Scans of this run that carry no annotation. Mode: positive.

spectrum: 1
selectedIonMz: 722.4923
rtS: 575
Mass | intensity
95.072 | 3.3
161.134 | 3.2
251.042 | 6.4
327.078 | 9.5
383.144 | 5.5
384.146 | 3.4
439.203 | 27.7
440.201 | 12.1
495.264 | 28.7
495.310 | 4.0
496.268 | 11.5
536.301 | 3.4
551.334 | 5.9
552.337 | 5.3
607.391 | 17.1
608.388 | 4.7
663.452 | 45.4
664.458 | 27.1
665.451 | 4.9
685.435 | 100.0
686.443 | 24.1
720.000 | 3.4

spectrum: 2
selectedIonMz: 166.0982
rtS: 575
Mass | intensity
83.058 | 33.8
84.959 | 9.5
106.059 | 10.9
109.069 | 9.2
121.038 | 10.9
123.086 | 10.6
124.086 | 46.1
125.083 | 37.3
125.973 | 7.7
126.077 | 12.0
138.094 | 10.2
140.108 | 8.5
147.093 | 10.6
149.081 | 13.4
149.107 | 6.3
150.118 | 4.2
166.099 | 100.0

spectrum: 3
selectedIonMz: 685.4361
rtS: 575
Mass | intensity
80.947 | 2.4
125.016 | 1.3
150.040 | 1.3
200.037 | 1.3
216.949 | 2.4
223.069 | 1.7
224.061 | 1.9
225.059 | 2.1
251.084 | 1.6
341.021 | 1.8
349.208 | 1.8
355.073 | 1.6
359.032 | 2.0
429.119 | 2.3
440.203 | 1.9
475.004 | 1.4
565.562 | 1.9
599.940 | 1.3
655.114 | 1.6
683.512 | 1.4
683.635 | 1.4
685.438 | 100.0

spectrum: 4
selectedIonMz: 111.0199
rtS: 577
Mass | intensity
78.999 | 38.7
79.042 | 4.0
79.086 | 4.0
79.106 | 3.2
81.052 | 9.5
82.012 | 9.2
83.042 | 8.9
83.058 | 7.4
83.997 | 24.6
84.995 | 9.7
87.010 | 11.2
88.003 | 87.1
90.948 | 7.7
91.010 | 7.7
91.987 | 10.9
96.007 | 8.0
97.009 | 100.0
98.008 | 8.6
100.014 | 15.8
100.995 | 10.9
106.015 | 17.5

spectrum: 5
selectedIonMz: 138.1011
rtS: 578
Mass | intensity
79.025 | 24.0
84.960 | 18.2
92.051 | 17.4
97.080 | 23.1
106.991 | 19.0
110.074 | 39.7
121.063 | 34.7
122.058 | 9.9
122.088 | 18.2
138.104 | 100.0

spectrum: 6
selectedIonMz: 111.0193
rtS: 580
Mass | intensity
74.975 | 3.0
78.998 | 58.4
79.998 | 3.8
83.997 | 10.9
84.993 | 3.8
87.003 | 6.4
88.004 | 100.0
89.002 | 10.2
93.002 | 9.0
94.000 | 3.7
94.031 | 3.1
96.009 | 8.0
97.009 | 75.8
98.006 | 23.4
100.011 | 9.5
101.012 | 8.0
106.014 | 12.2
109.012 | 3.8
111.017 | 4.4

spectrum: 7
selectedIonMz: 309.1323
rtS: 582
Mass | intensity
107.964 | 9.7
127.045 | 14.4
127.085 | 9.7
129.064 | 15.3
139.029 | 10.7
150.004 | 9.3
153.040 | 10.7
162.141 | 16.2
191.178 | 9.7
208.214 | 14.8
221.086 | 14.8
225.121 | 12.0
236.140 | 9.3
239.128 | 10.2
252.132 | 18.5
252.153 | 11.1
263.119 | 10.2
268.292 | 14.8
275.142 | 11.6
307.183 | 12.0
307.219 | 13.4
309.131 | 100.0

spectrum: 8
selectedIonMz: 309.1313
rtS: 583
Mass | intensity
83.054 | 12.7
90.973 | 9.8
95.046 | 10.6
123.041 | 10.6
130.052 | 11.0
142.940 | 14.3
155.177 | 9.0
181.078 | 10.2
185.885 | 8.6
202.893 | 37.5
209.018 | 8.6
224.032 | 9.0
235.136 | 10.2
243.924 | 20.4
249.096 | 8.6
251.091 | 9.4
261.922 | 8.6
268.295 | 9.0
283.170 | 10.2
290.051 | 9.4
307.230 | 14.7
309.129 | 100.0

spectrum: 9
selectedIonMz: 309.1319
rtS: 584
Mass | intensity
80.950 | 9.6
83.087 | 11.0
153.045 | 7.4
159.051 | 9.9
174.980 | 11.3
177.057 | 9.2
195.964 | 8.2
206.130 | 7.8
210.918 | 10.6
220.905 | 8.5
225.010 | 8.2
226.222 | 12.4
229.980 | 7.1
233.161 | 7.1
237.103 | 16.3
243.924 | 8.5
248.098 | 12.1
251.139 | 12.1
270.164 | 10.3
290.129 | 8.9
307.184 | 25.2
309.130 | 100.0

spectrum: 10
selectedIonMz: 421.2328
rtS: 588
Mass | intensity
123.054 | 7.0
146.983 | 10.1
151.051 | 5.9
155.106 | 6.4
165.056 | 8.4
197.076 | 6.8
203.036 | 6.6
209.101 | 7.3
243.015 | 7.9
279.209 | 7.5
288.159 | 7.5
302.179 | 7.0
321.142 | 11.7
341.200 | 6.4
341.273 | 6.4
345.162 | 6.2
347.139 | 8.1
390.269 | 9.0
419.235 | 11.0
419.269 | 10.8
419.326 | 7.9
421.234 | 100.0

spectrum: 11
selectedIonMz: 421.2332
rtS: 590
Mass | intensity
117.997 | 4.7
123.048 | 5.9
132.960 | 4.4
142.017 | 4.4
147.003 | 4.1
201.003 | 4.4
220.937 | 4.1
221.049 | 7.1
233.114 | 4.5
247.091 | 5.1
247.204 | 4.5
249.118 | 4.1
321.145 | 21.0
323.147 | 5.4
373.181 | 4.8
373.206 | 4.4
388.277 | 4.5
394.822 | 4.8
419.231 | 6.4
419.270 | 8.3
419.317 | 5.7
421.235 | 100.0

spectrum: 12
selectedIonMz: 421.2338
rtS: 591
Mass | intensity
82.950 | 4.3
111.113 | 3.5
142.031 | 5.1
144.044 | 4.5
182.150 | 3.1
220.942 | 3.0
230.131 | 4.4
255.060 | 3.9
291.213 | 4.4
309.179 | 3.1
319.038 | 4.4
321.147 | 6.6
323.180 | 3.0
333.209 | 3.2
341.271 | 4.3
350.282 | 3.8
360.815 | 4.0
385.664 | 3.5
393.152 | 4.7
419.203 | 4.3
419.280 | 12.7
421.233 | 100.0

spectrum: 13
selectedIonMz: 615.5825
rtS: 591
Mass | intensity
101.073 | 4.4
145.010 | 4.2
169.055 | 5.5
180.886 | 4.7
197.079 | 5.5
224.108 | 4.4
225.023 | 4.2
248.904 | 3.9
279.184 | 4.2
293.031 | 4.7
300.071 | 3.9
324.131 | 4.1
333.251 | 4.2
370.085 | 4.1
375.287 | 4.5
380.077 | 4.4
464.776 | 4.2
504.342 | 4.2
582.853 | 3.9
586.338 | 4.5
599.441 | 5.8
615.584 | 100.0

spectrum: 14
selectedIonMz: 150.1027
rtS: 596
Mass | intensity
80.947 | 30.5
82.945 | 25.4
92.049 | 40.7
93.057 | 42.4
107.004 | 66.1
108.053 | 72.9
109.010 | 28.8
109.075 | 100.0
110.081 | 98.3
116.980 | 35.6
119.087 | 57.7
124.068 | 39.0
124.088 | 40.7
128.020 | 86.5
133.077 | 37.3

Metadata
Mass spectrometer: maXis
Study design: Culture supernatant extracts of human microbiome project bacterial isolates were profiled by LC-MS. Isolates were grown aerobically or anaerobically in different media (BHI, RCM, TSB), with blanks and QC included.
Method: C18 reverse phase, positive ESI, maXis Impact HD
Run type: blank
Title: HMP cultures full set
